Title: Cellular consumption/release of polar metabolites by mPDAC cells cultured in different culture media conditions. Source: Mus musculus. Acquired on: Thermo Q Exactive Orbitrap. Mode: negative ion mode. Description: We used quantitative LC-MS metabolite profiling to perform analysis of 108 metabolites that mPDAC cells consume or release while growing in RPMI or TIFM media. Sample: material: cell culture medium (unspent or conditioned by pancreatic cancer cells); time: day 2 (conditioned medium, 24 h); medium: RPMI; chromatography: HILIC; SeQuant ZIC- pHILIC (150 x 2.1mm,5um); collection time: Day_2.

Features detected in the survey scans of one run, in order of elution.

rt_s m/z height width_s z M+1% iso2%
531 423.934 2.1e4 18 - - -
533 410.840 6.8e4 12 - - -
533 216.782 4.4e4 6 - - -
533 214.785 4.4e4 7 - - -
533 180.814 2.3e4 11 - - -
533 218.780 2.3e4 5 - - -
533 355.944 2.2e4 8 - - -
534 181.073 2.6e4 11 - - -
535 256.881 2.4e5 13 - - -
535 312.853 7.0e4 12 - - -
535 408.842 6.6e4 12 - - -
535 334.859 6.2e4 12 - - -
535 174.830 4.3e4 5 - - -
535 180.928 4.2e4 6 - - -
535 176.819 3.1e4 11 - - -
535 116.073 2.6e4 8 - - -
536 170.835 1.5e5 11 - - -
536 176.906 1.5e5 13 - - -
536 168.838 1.0e5 12 - - -
536 172.832 9.2e4 7 - - -
536 333.862 8.9e4 13 - - -
536 257.821 6.5e4 5 - - -
536 159.846 5.9e4 10 - - -
536 261.000 4.1e4 6 - - -
536 124.002 3.8e4 21 - - -
536 262.998 2.7e4 6 - - -
537 174.908 1.4e5 13 - - -
537 169.835 1.3e5 13 - - -
537 208.909 5.8e4 16 - - -
537 94.973 4.3e4 10 - - -
537 138.876 4.1e4 10 - - -
537 164.985 3.4e4 8 - - -
537 185.966 2.4e4 25 - - -
537 138.025 2.1e4 10 - - -
539 251.065 9.7e4 16 - - -
539 346.882 8.5e4 10 - - -
539 338.032 8.1e4 8 - - -
539 269.903 7.7e4 7 - - -
539 171.833 7.4e4 12 - - -
539 210.925 6.5e4 5 - - -
539 149.047 3.9e4 7 - - -
539 348.878 3.5e4 5 - - -
539 168.834 3.3e4 6 - - -
540 270.900 1.7e5 11 - - -
540 198.081 1.3e5 25 - - -
540 164.841 1.2e5 11 - - -
540 162.844 1.1e5 12 - - -
540 161.844 7.1e4 10 - - -
540 166.836 6.3e4 8 - - -
540 329.155 6.1e4 6 - - -
540 166.995 4.2e4 7 - - -
540 163.841 2.3e4 6 - - -
541 217.050 2.2e5 13 - - -
541 194.053 1.7e5 20 - - -
541 273.103 1.5e5 11 - - -
541 234.058 6.7e4 13 - - -
541 259.057 6.6e4 13 - - -
541 250.853 4.7e4 7 - - -
541 137.993 4.5e4 11 - - -
541 442.870 4.0e4 11 - - -
541 115.603 3.0e4 8 - - -
541 312.356 2.9e4 8 - - -
542 260.054 2.1e5 11 - - -
542 290.908 1.4e5 16 - - -
542 392.886 1.3e5 10 - - -
542 131.958 1.1e5 11 - - -
542 252.069 9.3e4 17 - - -
542 685.195 8.4e4 13 - - -
542 219.047 6.7e4 14 - - -
542 188.094 6.6e4 17 - - -
542 414.879 6.1e4 14 - - -
542 285.048 4.5e4 6 - - -
542 242.963 3.8e4 12 - - -
542 85.162 3.7e4 7 - - -
543 268.803 1.7e5 16 - - -
543 316.905 7.1e4 8 - - -
543 97.521 3.6e4 12 - - -
545 135.896 1.6e5 23 - - -
545 159.505 1.4e5 10 - - -
545 98.957 1.2e5 13 - - -
545 137.893 9.0e4 19 - - -
545 132.901 7.7e4 20 - - -
545 335.905 7.5e4 16 - - -
545 98.981 5.7e4 19 - - -
545 326.762 5.2e4 11 - - -
545 201.115 4.9e4 19 - - -
545 109.795 4.7e4 20 - - -
545 201.636 4.7e4 12 - - -
545 179.925 4.5e4 6 - - -
545 159.068 4.2e4 11 - - -
545 121.884 4.2e4 18 - - -
545 227.529 3.3e4 11 - - -
546 70.947 2.2e5 10 - - -
546 150.888 1.6e5 18 - - -
546 132.887 1.5e5 11 - - -
546 423.970 1.2e5 6 - - -
546 316.083 9.9e4 11 - - -
546 257.927 9.1e4 11 - - -
546 391.888 8.5e4 10 - - -
546 334.915 7.9e4 7 - - -
